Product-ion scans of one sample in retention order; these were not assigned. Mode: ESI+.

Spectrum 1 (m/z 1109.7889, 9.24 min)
195.036 100
973.818 21
1063.756 7
1083.773 37
1091.784 18
1109.796 90

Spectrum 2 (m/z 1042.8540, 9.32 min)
195.035 4
631.565 4
633.581 11
839.673 7
939.730 6
999.824 100

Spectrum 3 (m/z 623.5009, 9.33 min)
549.486 10
591.500 100
623.499 14

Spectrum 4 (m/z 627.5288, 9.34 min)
549.489 10
591.496 100
623.499 26
627.533 48

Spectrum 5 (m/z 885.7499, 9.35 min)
277.216 2
565.481 2
573.485 2
591.533 10
599.500 2
601.487 2
603.498 7
615.496 13
629.513 2
797.624 3
836.726 3
838.693 21
867.741 9
885.752 100

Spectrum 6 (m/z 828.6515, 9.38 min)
489.395 22
491.408 51
493.430 7
515.405 4
517.423 5
547.471 6
571.476 4
573.484 9
575.504 7
599.497 35
601.519 47
771.647 13
788.606 6
788.674 100

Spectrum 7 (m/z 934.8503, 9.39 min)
577.519 13
589.483 16
599.503 33
601.517 64
603.532 75
605.548 66
615.497 58
617.512 74
643.529 25
881.757 30
883.772 100
899.767 62
916.794 25
919.737 21

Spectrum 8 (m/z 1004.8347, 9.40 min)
659.597 4
919.736 7
955.805 16
1002.843 71
1004.837 100

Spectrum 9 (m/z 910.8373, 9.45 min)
575.497 29
579.533 42
580.538 98
581.541 100
590.486 76
591.489 79
603.527 38
618.517 70
619.521 90
857.750 40
859.765 86
875.760 96
892.786 60
903.767 60

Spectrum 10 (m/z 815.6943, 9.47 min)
197.081 4
467.408 2
517.424 5
518.427 7
520.444 2
548.474 3
570.461 2
574.490 4
599.502 2
600.504 6
795.627 13
798.666 8
812.660 18
815.693 100

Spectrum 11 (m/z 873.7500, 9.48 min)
277.216 7
577.517 14
578.520 3
579.532 29
589.481 31
590.484 3
591.495 20
616.501 6
617.511 55
817.613 4
853.719 16
855.742 10
873.749 100

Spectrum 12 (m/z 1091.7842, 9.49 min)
195.036 30
627.532 4
655.489 4
686.542 4
769.624 8
799.640 20
851.672 41
921.752 46
939.762 100
1091.780 56

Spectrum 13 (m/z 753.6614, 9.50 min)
59.064 14
197.075 3
393.306 4
578.518 9
751.287 8
753.668 100

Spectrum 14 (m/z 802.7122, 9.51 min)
503.406 17
505.424 79
507.440 23
522.523 100
531.437 15
540.533 39
571.469 14
573.484 16
575.502 41
599.500 35
601.518 19
779.680 51
784.753 45
785.663 39

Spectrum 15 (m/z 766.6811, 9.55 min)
465.385 4
467.404 8
468.412 13
469.415 11
491.406 4
492.411 13
493.415 14
576.506 11
577.508 20
605.539 7
615.496 6
629.546 6
631.559 12
766.681 100

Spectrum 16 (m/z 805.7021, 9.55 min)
59.063 7
263.237 4
491.408 77
493.424 100
519.440 31
545.453 8
547.471 9
573.486 30
601.518 97
773.659 5
790.694 12
805.700 57

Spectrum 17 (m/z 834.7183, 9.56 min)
493.424 7
495.439 7
517.424 10
541.423 10
547.471 12
549.486 19
569.456 7
575.502 86
577.518 38
601.520 8
603.532 23
797.663 8
814.691 96
834.716 100

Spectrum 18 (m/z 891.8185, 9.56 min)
546.457 12
575.501 23
576.505 26
577.516 33
578.520 53
590.483 13
591.496 30
592.499 54
594.513 9
617.512 50
618.515 100
834.714 10
856.743 16
874.753 88

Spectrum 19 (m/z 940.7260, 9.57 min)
595.470 16
601.516 15
603.532 17
619.527 15
621.486 16
627.531 20
641.511 26
643.527 24
852.674 27
905.758 29
922.754 43
923.766 85
925.779 18
926.784 100

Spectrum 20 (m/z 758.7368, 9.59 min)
184.073 59
264.269 16
491.410 25
493.418 38
502.496 8
519.438 73
641.512 100
758.738 53

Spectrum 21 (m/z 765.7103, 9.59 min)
463.379 18
464.381 28
465.393 25
466.397 37
467.408 47
468.413 71
491.409 62
492.413 99
575.502 24
576.506 80
577.520 30
578.521 100
604.538 47
758.574 78

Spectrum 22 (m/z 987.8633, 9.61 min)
605.549 13
606.551 9
631.566 7
657.579 12
669.544 7
934.793 14
935.800 21
936.809 25
951.802 18
952.801 36
957.817 100
968.808 19
969.761 9
969.820 20

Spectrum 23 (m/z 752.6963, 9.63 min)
453.394 94
465.392 13
467.411 11
479.409 100
481.425 11
493.425 18
507.441 10
545.455 17
551.504 10
563.503 24
577.518 93
591.532 15
595.470 39
726.659 23

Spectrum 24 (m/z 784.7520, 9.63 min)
184.073 8
264.268 7
453.394 39
465.391 7
479.409 46
481.423 4
493.425 9
507.439 4
535.470 4
563.502 11
577.518 53
591.534 8
752.675 100
784.753 41

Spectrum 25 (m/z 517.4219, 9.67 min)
161.126 4
165.096 4
250.253 49
263.233 3
337.277 4
428.359 9
428.383 3
430.373 4
446.381 7
488.345 6
488.379 7
488.405 8
488.482 70
517.423 100

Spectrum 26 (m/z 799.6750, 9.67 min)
479.405 18
481.424 35
491.409 7
505.422 18
519.439 14
522.524 10
533.452 10
547.471 8
561.486 16
575.500 20
589.517 10
603.534 14
778.688 59
799.678 100

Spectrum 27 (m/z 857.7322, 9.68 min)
59.064 6
533.456 3
557.452 10
559.470 8
561.486 6
573.486 3
595.470 4
597.483 14
599.498 12
601.514 5
821.662 6
837.697 8
854.722 64
857.738 100

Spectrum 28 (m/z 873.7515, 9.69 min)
277.216 15
577.517 10
579.532 21
589.481 35
591.495 8
615.498 3
617.511 41
871.688 23
873.743 100

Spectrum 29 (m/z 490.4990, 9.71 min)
149.099 5
151.077 35
159.113 5
165.092 4
173.100 4
177.091 17
191.104 16
205.122 11
252.270 94
415.216 6
415.358 64
415.402 6
490.496 100

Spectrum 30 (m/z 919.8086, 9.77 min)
574.491 26
597.488 30
598.491 48
599.503 68
600.506 100
606.554 22
617.514 19
618.517 31
620.531 27
621.488 38
622.491 67
624.506 21
899.710 21
902.735 75

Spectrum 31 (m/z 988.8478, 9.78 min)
337.276 5
615.500 6
623.504 33
647.501 27
659.597 15
671.504 6
671.557 6
935.803 7
937.817 15
951.744 7
953.815 20
968.771 100
970.840 5
988.852 87

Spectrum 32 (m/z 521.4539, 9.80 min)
429.373 11
445.367 9
493.421 55
521.454 100

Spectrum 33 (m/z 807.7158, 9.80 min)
493.423 11
521.454 39
571.470 100
807.706 35

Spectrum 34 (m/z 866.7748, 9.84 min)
519.441 12
521.454 50
545.457 7
547.470 30
551.501 39
569.454 8
573.486 27
575.502 32
593.510 32
599.501 7
601.518 21
833.731 100
849.699 11
849.748 8

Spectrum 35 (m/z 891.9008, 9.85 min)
577.516 4
578.519 6
592.502 5
597.485 9
617.513 4
618.517 9
874.758 10
877.727 100

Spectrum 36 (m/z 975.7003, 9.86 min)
935.731 7
935.776 19
973.730 100

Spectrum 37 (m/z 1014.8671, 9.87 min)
935.782 8
973.728 48
975.738 100
979.827 5
1014.867 36

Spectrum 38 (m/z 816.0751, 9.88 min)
261.222 5
481.428 5
523.469 11
545.457 12
573.487 15
595.471 8
754.685 11
783.684 8
801.695 100

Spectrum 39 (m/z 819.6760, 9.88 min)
520.444 34
521.455 50
522.458 75
523.471 24
524.475 39
545.455 42
546.459 71
547.471 40
548.474 72
573.487 53
574.490 100
576.505 41
602.521 39
802.699 36

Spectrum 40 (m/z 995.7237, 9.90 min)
195.036 10
623.498 26
624.504 12
625.516 26
647.501 10
648.501 9
649.517 62
650.521 25
651.533 12
673.514 18
907.734 6
953.760 13
970.783 100
978.768 7

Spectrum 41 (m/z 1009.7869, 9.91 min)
647.502 4
648.506 4
649.517 15
650.522 17
907.742 4
970.784 16
995.792 100
1009.797 45

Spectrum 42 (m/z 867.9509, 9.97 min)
853.727 52
863.703 100

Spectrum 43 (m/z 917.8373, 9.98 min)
263.238 6
337.274 5
597.486 14
599.501 100
601.516 16
879.740 7

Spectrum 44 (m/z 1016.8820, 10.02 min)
687.625 5
902.726 17
911.775 34
961.796 100
981.854 6
1016.883 23

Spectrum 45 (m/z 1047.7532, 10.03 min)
195.036 65
613.484 4
615.496 5
687.630 14
701.603 4
902.733 18
911.773 28
961.794 100
963.831 4
965.854 12
981.852 10
1016.688 14
1016.885 42
1047.758 33

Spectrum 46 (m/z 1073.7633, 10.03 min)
195.036 100
961.802 12
1016.878 4
1047.761 12
1047.849 18
1073.769 41

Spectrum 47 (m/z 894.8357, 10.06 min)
311.237 11
549.487 100
573.486 19
575.501 38
579.534 11
593.512 6
595.469 12
597.487 62
599.502 36
621.487 37
623.502 32
649.515 7
877.726 53
879.742 10

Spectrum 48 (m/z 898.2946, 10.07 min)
550.489 5
575.502 21
576.506 36
597.487 15
598.490 27
599.502 52
600.504 100
601.517 15
602.521 27
623.502 6
624.506 14
626.521 7
862.734 6
880.745 59

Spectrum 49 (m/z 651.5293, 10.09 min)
521.454 9
523.472 100
647.504 43
651.531 48

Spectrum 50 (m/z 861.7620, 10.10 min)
59.064 9
537.488 2
559.468 7
561.485 32
563.499 7
573.486 5
575.500 10
585.485 7
587.504 3
599.501 16
601.515 17
841.724 9
858.750 62
861.757 100

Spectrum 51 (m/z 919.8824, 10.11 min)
561.486 4
585.485 18
587.502 79
589.514 27
597.484 20
599.500 44
601.518 19
611.500 4
625.516 4
867.740 29
884.768 100

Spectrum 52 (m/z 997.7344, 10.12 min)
195.036 17
589.516 31
601.517 5
635.505 5
637.519 7
647.502 6
649.516 5
652.535 6
917.759 7
934.782 100

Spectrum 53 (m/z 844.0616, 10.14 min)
509.456 4
551.505 12
573.486 26
601.520 35
649.517 14
782.569 9
782.718 8
811.703 5
829.726 100

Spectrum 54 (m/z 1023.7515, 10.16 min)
195.036 27
623.503 6
625.517 7
627.533 21
651.538 5
699.532 5
887.775 4
955.773 8
972.798 100
1023.756 12

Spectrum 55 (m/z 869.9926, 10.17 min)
599.502 18
837.731 4
855.741 100

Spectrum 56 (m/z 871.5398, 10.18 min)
573.485 15
574.490 17
575.499 9
576.505 7
597.486 4
598.487 8
599.499 19
600.503 11
854.725 13
855.741 100
869.738 19

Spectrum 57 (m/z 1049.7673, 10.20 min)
195.036 61
953.753 100
1049.770 40

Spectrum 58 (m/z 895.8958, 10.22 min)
598.487 4
599.502 18
601.516 5
863.747 5
881.756 100

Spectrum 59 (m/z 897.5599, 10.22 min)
311.236 10
313.274 7
551.502 84
552.506 100
575.502 8
576.505 11
598.488 9
599.502 29
600.505 41
623.502 38
624.505 65
880.744 46
881.757 14
895.753 16

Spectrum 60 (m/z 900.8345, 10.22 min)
263.237 4
577.510 4
598.491 5
599.500 35
600.504 58
601.509 100
602.518 73
603.522 78
604.537 14
605.538 13
627.525 6
865.753 8
882.759 6
883.761 58

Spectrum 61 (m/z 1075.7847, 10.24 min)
195.036 60
939.808 100
1075.783 40

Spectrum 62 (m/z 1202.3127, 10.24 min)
195.035 95
939.811 100
1075.780 99
1202.322 26

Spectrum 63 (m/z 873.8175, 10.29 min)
313.275 7
551.503 32
552.507 51
573.488 13
574.491 22
575.503 62
576.505 100
577.518 6
578.522 10
599.503 44
600.506 91
601.518 10
602.521 17
856.746 54

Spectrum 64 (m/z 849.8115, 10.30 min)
263.237 10
547.470 6
548.473 10
549.485 35
550.487 49
551.498 67
552.502 79
575.499 93
576.502 100
577.514 34
578.517 38
603.532 11
604.535 27
832.744 10

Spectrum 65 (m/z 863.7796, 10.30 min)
239.238 4
549.488 11
550.491 19
551.503 30
552.506 50
575.503 56
576.506 100
577.515 9
578.520 14
603.530 4
604.535 10
863.772 52

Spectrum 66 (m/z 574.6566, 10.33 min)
57.071 69
67.056 100
84.091 28

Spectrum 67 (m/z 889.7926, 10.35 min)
59.064 10
262.253 2
575.499 2
853.723 49
868.740 5
868.844 10
889.792 100

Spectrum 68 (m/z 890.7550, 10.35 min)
59.064 38
575.505 7
590.522 6
597.479 5
601.519 11
602.521 5
607.527 8
612.607 5
853.721 100
868.728 7
868.851 18

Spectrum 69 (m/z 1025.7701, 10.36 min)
195.036 100
601.518 16
603.534 41
629.552 13
649.513 15
651.532 29
653.551 26
906.755 9
915.761 5
933.788 29
950.807 74
991.731 7
991.840 25
1025.769 29

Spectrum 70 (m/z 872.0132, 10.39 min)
563.503 5
573.487 9
574.489 11
575.504 7
576.508 5
577.517 9
598.488 5
600.502 7
601.519 29
836.761 5
839.750 8
854.731 8
857.758 100

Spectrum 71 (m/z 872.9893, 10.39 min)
573.487 22
575.502 100
577.517 8
599.502 68
601.518 18
855.743 32

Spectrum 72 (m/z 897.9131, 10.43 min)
551.501 10
552.505 15
575.501 10
576.504 19
597.485 7
598.489 16
599.501 58
600.505 100
601.518 12
602.520 15
623.499 7
624.503 16
880.744 58
883.772 50

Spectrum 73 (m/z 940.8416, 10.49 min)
591.529 9
593.549 11
605.550 6
617.549 14
627.534 7
639.531 8
641.550 11
643.564 13
651.532 5
855.737 6
921.792 8
923.796 12
931.769 71
938.814 100

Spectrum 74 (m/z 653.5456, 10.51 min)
265.256 3
587.505 13
587.540 21
615.494 5
615.534 62
653.547 100

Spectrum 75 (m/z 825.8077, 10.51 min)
524.474 6
551.502 51
552.506 100
580.538 6
653.548 7

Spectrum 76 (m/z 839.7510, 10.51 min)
524.475 4
551.502 49
552.507 100
580.539 7
825.770 54

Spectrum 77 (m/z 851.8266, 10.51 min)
239.237 4
549.486 10
550.490 17
551.500 71
552.503 91
577.515 92
578.519 100
579.532 7
580.534 8
605.549 5
606.552 11
834.762 6
849.092 4

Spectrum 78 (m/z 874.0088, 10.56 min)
573.485 11
574.489 20
575.502 54
576.505 100
577.517 23
578.523 7
579.530 9
599.502 30
600.505 66
602.518 17
603.532 15
855.740 33
856.746 44
859.773 47

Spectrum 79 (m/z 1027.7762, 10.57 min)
195.036 24
629.547 8
631.565 15
651.532 15
679.565 12
681.581 7
943.842 13
957.784 20
961.823 16
978.845 100
1027.781 16

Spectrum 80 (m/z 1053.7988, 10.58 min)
195.036 100
978.845 15
1027.783 8
1053.798 48

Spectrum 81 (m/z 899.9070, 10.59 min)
577.517 5
578.519 7
599.502 34
600.505 66
601.517 53
602.520 100
604.536 7
626.520 6
864.748 5
882.760 51

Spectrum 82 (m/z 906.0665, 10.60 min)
577.508 5
601.517 10
602.521 37
603.525 68
604.532 92
605.539 100
606.544 94
607.555 51
608.558 39
631.556 6
632.560 6
888.798 21
899.784 5
902.949 5

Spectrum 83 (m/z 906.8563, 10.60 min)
577.512 5
601.516 5
602.520 21
603.525 47
604.531 80
605.538 97
606.544 100
607.551 74
608.558 43
609.562 19
632.558 5
888.797 4
889.801 15
903.941 5

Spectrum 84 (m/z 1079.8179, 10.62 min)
195.036 100
601.516 39
603.531 17
627.529 12
629.548 48
631.563 44
911.801 4
1079.815 63

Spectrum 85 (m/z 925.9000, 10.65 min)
578.522 17
579.535 16
580.538 20
603.534 32
604.538 46
624.504 14
625.518 17
626.522 31
627.534 16
628.537 22
651.533 12
652.538 25
908.777 55
911.802 100

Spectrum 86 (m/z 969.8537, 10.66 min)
59.064 9
599.501 45
601.521 12
603.535 14
605.544 16
627.533 40
629.549 23
631.559 21
653.545 21
655.564 50
657.580 100
937.820 34
954.844 66
969.857 97

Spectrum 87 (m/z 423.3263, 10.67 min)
81.072 10
165.091 52
184.855 6
191.179 4
195.036 100
205.124 12
231.138 6
268.949 7
273.186 6
310.997 14
329.008 31
353.044 4
371.054 74
423.327 44

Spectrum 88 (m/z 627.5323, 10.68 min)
591.534 53
593.546 98
611.537 36
627.533 100

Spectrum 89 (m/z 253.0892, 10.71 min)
59.063 46
116.968 41
195.036 100
253.089 7

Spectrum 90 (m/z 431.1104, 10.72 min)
116.969 6
165.091 16
195.036 70
237.083 100
429.373 95
431.110 5

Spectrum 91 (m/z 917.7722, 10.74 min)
599.504 13
601.518 100
602.522 22
603.533 69
604.536 11
616.537 8
617.548 14
618.553 27
619.564 10
620.567 20
883.763 7
900.802 16

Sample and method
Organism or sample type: Rattus norvegicus
Preparation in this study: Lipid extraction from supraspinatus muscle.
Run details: setting: left shoulder; health: rotator cuff tear; time: 60 days after surgery; material: supraspinatus muscle
Dataset: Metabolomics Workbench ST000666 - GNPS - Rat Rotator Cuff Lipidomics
